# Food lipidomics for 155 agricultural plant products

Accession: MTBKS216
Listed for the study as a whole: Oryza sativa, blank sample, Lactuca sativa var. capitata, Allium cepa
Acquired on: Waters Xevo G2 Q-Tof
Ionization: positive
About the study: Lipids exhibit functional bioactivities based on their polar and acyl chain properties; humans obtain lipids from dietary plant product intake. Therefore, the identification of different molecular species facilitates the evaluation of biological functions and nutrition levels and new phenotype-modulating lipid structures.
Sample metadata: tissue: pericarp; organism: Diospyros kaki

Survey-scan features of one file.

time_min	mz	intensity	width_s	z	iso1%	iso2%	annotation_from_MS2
0.22	527.155	1.1e3	7	-	-	-
0.24	365.105	1.9e4	6	1	12	-
0.24	360.147	1.9e3	8	-	-	-
0.26	203.053	8.7e4	5	1	8	-
0.26	381.080	6.2e3	5	1	18	-
0.26	205.110	2.3e3	7	-	-	-
0.28	217.069	6.1e4	5	1	8	1
0.28	127.040	8.8e3	5	-	-	-
0.28	145.050	7.7e3	5	1	10	-
0.28	180.088	7.6e3	5	-	-	-
0.28	219.027	5.6e3	5	-	-	-
0.28	275.074	5.4e3	5	-	-	-
0.28	289.090	4.1e3	6	-	-	-
0.28	471.092	3.4e3	7	-	-	-
0.28	163.061	2.9e3	5	-	-	-
0.28	243.049	2.3e3	6	-	-	-
0.28	503.059	1.6e3	7	-	-	-
0.28	189.039	1.5e3	5	-	-	-
0.29	487.081	6.4e3	6	-	-	-
0.29	247.043	2.0e3	5	-	-	-
0.29	261.058	1.4e3	6	-	-	-
0.31	303.050	5.3e3	7	1	13	18
0.31	287.055	2.6e3	8	-	-	-
0.31	465.103	1.7e3	7	1	26	-
0.33	449.110	1.3e3	4	-	-	-
0.57	505.348	1.3e3	2	-	-	-
0.58	469.330	2.2e3	3	1	38	-
0.61	505.352	1.5e3	6	-	-	-
0.62	147.933	1.2e3	2	-	-	-
0.79	267.186	1.7e3	4	-	-	-
0.90	471.347	1.7e3	2	1	27	-
0.97	221.118	1.5e3	8	-	-	-
0.97	489.355	1.4e3	3	-	-	-
1.00	471.346	3.8e3	9	1	43	-
1.00	454.338	3.5e3	9	-	-	-
1.01	978.710	2.6e3	3	-	-	-
1.03	453.335	1.1e4	9	-	-	-
1.05	977.705	2.8e3	7	1	58	-
1.05	407.331	1.6e3	4	-	-	-
1.07	435.325	3.0e3	8	-	-	-
1.09	473.359	1.2e3	3	-	-	-
1.17	473.361	1.3e3	4	1	44	-
1.27	453.339	1.6e3	3	-	-	-
1.29	149.024	4.2e3	6	-	-	-
1.32	279.160	1.8e3	5	-	-	-
1.43	471.338	2.0e3	3	-	-	-
1.43	436.326	1.9e3	6	-	-	-
1.44	437.339	1.3e3	7	-	-	-
1.45	455.349	5.1e3	7	-	-	-
1.45	425.341	1.5e3	4	-	-	-
1.46	407.331	1.5e3	5	1	35	-
1.47	409.313	2.2e3	4	-	-	-
1.48	635.392	1.9e4	6	1	42	9
1.48	453.335	1.1e4	6	1	36	-
1.48	435.324	4.9e3	6	-	-	-
1.48	473.362	3.1e3	6	1	26	-
1.48	657.375	2.7e3	6	-	-	-
1.49	471.346	5.3e3	5	1	30	-
1.64	619.398	2.1e3	5	1	50	-
1.73	205.160	1.1e3	5	-	-	-
1.74	409.347	3.0e3	5	1	31	-
1.75	490.388	6.8e3	5	1	32	-
1.75	473.361	6.7e3	5	1	43	-
1.75	437.337	2.9e3	3	-	-	-
1.76	495.343	3.4e3	6	1	34	-
1.76	427.358	1.1e3	4	1	41	-
1.80	487.293	5.3e3	4	-	-	-
1.80	487.297	5.6e3	4	1	38	8
1.80	545.349	2.2e3	3	-	-	-
1.80	518.339	2.2e3	3	1	29	-
1.80	532.346	1.1e3	3	1	56	-
1.81	504.322	1.1e4	4	1	32	-
1.81	532.356	1.7e3	4	-	-	-
1.83	455.350	1.4e4	11	-	-	-	C30H47O3+
1.83	500.412	1.1e3	3	-	-	-
1.84	457.362	2.0e3	5	-	-	-
1.88	147.929	1.1e3	2	-	-	-
1.88	441.369	2.0e3	2	-	-	-
1.91	409.345	2.8e3	5	1	28	-
1.92	437.339	6.9e3	6	1	35	8
1.92	456.354	4.7e3	11	-	-	-
1.92	496.338	1.6e3	6	1	35	-
1.93	945.714	6.9e3	4	1	74	16
1.97	604.445	1.4e3	4	1	52	20
2.03	522.354	1.7e3	5	-	-	-
2.05	664.458	1.1e3	8	-	-	-
2.07	207.173	1.2e3	7	-	-	-
2.08	678.472	2.0e3	6	1	45	-
2.09	437.342	1.8e4	7	1	34	5
2.09	455.352	7.3e3	7	1	35	-
2.09	1237.801	4.5e3	5	1	81	35
2.09	650.443	1.9e3	7	-	-	-
2.11	411.326	3.5e3	7	1	37	-
2.11	409.346	2.6e3	8	1	40	-
2.14	641.383	2.1e3	11	1	31	-
2.14	1259.781	1.7e3	8	-	-	-
2.15	619.400	3.2e4	9	1	39	-
2.18	566.381	1.9e5	5	1	32	7
2.18	588.364	1.4e3	3	1	43	-
2.18	184.074	1.1e3	5	-	-	-
2.29	315.252	3.1e4	5	1	20	-
2.31	241.180	3.7e3	5	-	-	-
2.31	301.236	2.7e3	3	-	-	-
2.35	439.357	7.8e4	6	1	34	6
2.35	457.367	3.0e4	6	1	32	-	C30H49O3+
2.35	411.361	2.3e4	7	1	34	-
2.35	191.179	1.3e4	6	1	12	-
2.35	474.394	1.1e4	7	1	33	-
2.35	968.648	1.1e3	6	-	-	-
2.41	580.391	1.3e3	5	-	-	-
2.45	457.372	1.1e3	2	-	-	-
2.50	359.200	7.2e3	2	1	22	5
2.50	394.238	4.8e3	3	1	24	-
2.50	282.278	2.4e3	4	1	27	-
2.50	177.127	3.9e3	3	1	15	-
2.66	282.221	1.9e3	3	-	-	-
2.71	228.196	1.2e3	4	1	16	-
2.72	228.194	1.4e3	3	-	-	-
2.85	228.195	1.3e3	3	1	16	-
2.87	439.356	1.1e4	4	1	31	-
2.87	284.294	2.5e3	3	1	26	-
2.94	310.309	1.3e3	4	-	-	-
3.11	450.356	2.5e3	6	1	27	10
3.12	391.283	2.8e4	6	1	25	4
3.12	149.022	9.0e3	6	1	8	-
3.12	167.033	4.7e3	6	-	-	-
3.12	279.157	4.1e3	6	1	27	-
3.12	209.080	1.6e3	7	1	20	-
3.13	413.267	2.4e3	6	1	18	-
3.13	436.338	1.5e3	4	-	-	-
3.16	586.437	1.1e3	12	-	-	-
3.18	371.314	2.7e3	4	1	33	-
3.25	167.034	1.3e3	7	-	-	-
3.26	429.376	1.3e3	2	-	-	-
3.26	149.022	1.7e3	3	-	-	-
3.29	597.409	2.3e3	3	-	-	-
3.29	395.366	2.7e3	3	1	34	-
3.29	592.460	1.6e3	2	-	-	-
3.31	598.408	1.2e3	3	-	-	-
3.33	149.024	1.6e3	7	-	-	-
3.34	675.676	2.3e3	2	1	52	-
3.35	338.341	3.2e4	3	1	22	4	C22H44NO+
3.36	339.343	7.3e3	5	1	15	-
3.40	397.382	2.7e4	4	1	31	5	C29H49+
3.40	594.474	1.5e4	4	1	49	6	C35H64NO6+
3.40	1170.923	1.5e3	3	-	-	-
3.41	599.427	3.7e3	5	1	40	10
3.41	1176.868	1.8e3	5	1	47	-
3.41	600.428	1.2e3	6	1	31	-
3.43	568.429	2.8e3	4	-	-	-
3.43	569.432	1.7e3	3	-	-	-
3.44	419.316	2.1e3	7	-	-	-
3.46	147.933	1.1e3	4	-	-	-
3.50	740.521	1.9e3	4	1	39	-
3.50	764.517	1.3e3	5	1	53	-
3.51	724.489	2.1e3	3	1	26	-
3.52	954.616	4.1e4	4	1	60	16
3.52	835.542	6.9e3	5	1	42	13
3.52	959.569	3.8e3	5	1	60	25
3.52	613.483	1.9e3	6	-	-	-
3.54	850.545	1.5e4	5	1	57	-
3.54	833.518	1.5e4	6	-	-	-
3.54	573.488	1.4e4	5	1	43	9
3.54	752.531	1.1e3	8	-	-	-
3.57	860.554	1.0e4	5	-	-	-
3.57	862.558	1.8e3	4	-	-	-
3.59	876.563	5.1e3	5	1	57	15
3.60	810.538	5.5e3	4	-	-	-
3.61	930.618	1.2e4	3	1	51	16
3.63	778.539	4.8e4	7	1	51	14	PC 36:6, C44H76NO8P [M+H]+
3.63	736.492	1.8e4	5	1	44	15	PE 36:6, C41H70NO8P [M+H]+
3.63	935.576	3.0e3	6	1	47	-
3.63	809.519	1.5e3	4	-	-	-
3.63	826.541	1.1e3	4	-	-	-
3.64	728.521	2.3e3	8	-	-	-
3.67	732.562	1.2e4	5	1	47	-	C40H77NO10 [M+H]+
3.67	766.549	1.3e3	4	-	-	-
3.67	726.510	1.2e3	7	-	-	-
3.71	575.503	4.8e3	5	-	-	-
3.71	835.532	4.1e3	5	-	-	-
3.71	852.564	3.7e3	5	1	28	-
3.71	340.355	1.7e3	5	-	-	-
3.71	961.592	1.4e3	5	-	-	-
3.72	754.538	2.9e4	8	1	46	13
3.72	712.495	6.1e3	5	1	43	-
3.72	956.630	3.4e3	5	-	-	-
3.72	549.490	1.6e3	11	-	-	-
3.73	447.343	4.4e3	7	1	30	-
3.75	430.375	8.3e3	6	1	16	-
3.75	447.347	3.6e3	6	1	37	-
3.77	613.483	1.8e4	8	1	43	-
3.77	714.548	6.0e3	4	-	-	-
3.77	757.525	1.2e3	8	-	-	-
3.80	792.554	9.2e4	6	1	59	16
3.80	797.515	5.2e3	6	-	-	-
3.80	833.584	4.8e3	5	-	-	-
3.80	806.571	2.9e3	6	1	68	-
3.82	780.547	3.8e4	8	1	47	-
3.82	738.500	1.7e4	4	-	-	-	C41H72NO8P [M+H]+
3.82	740.514	2.0e3	7	-	-	-
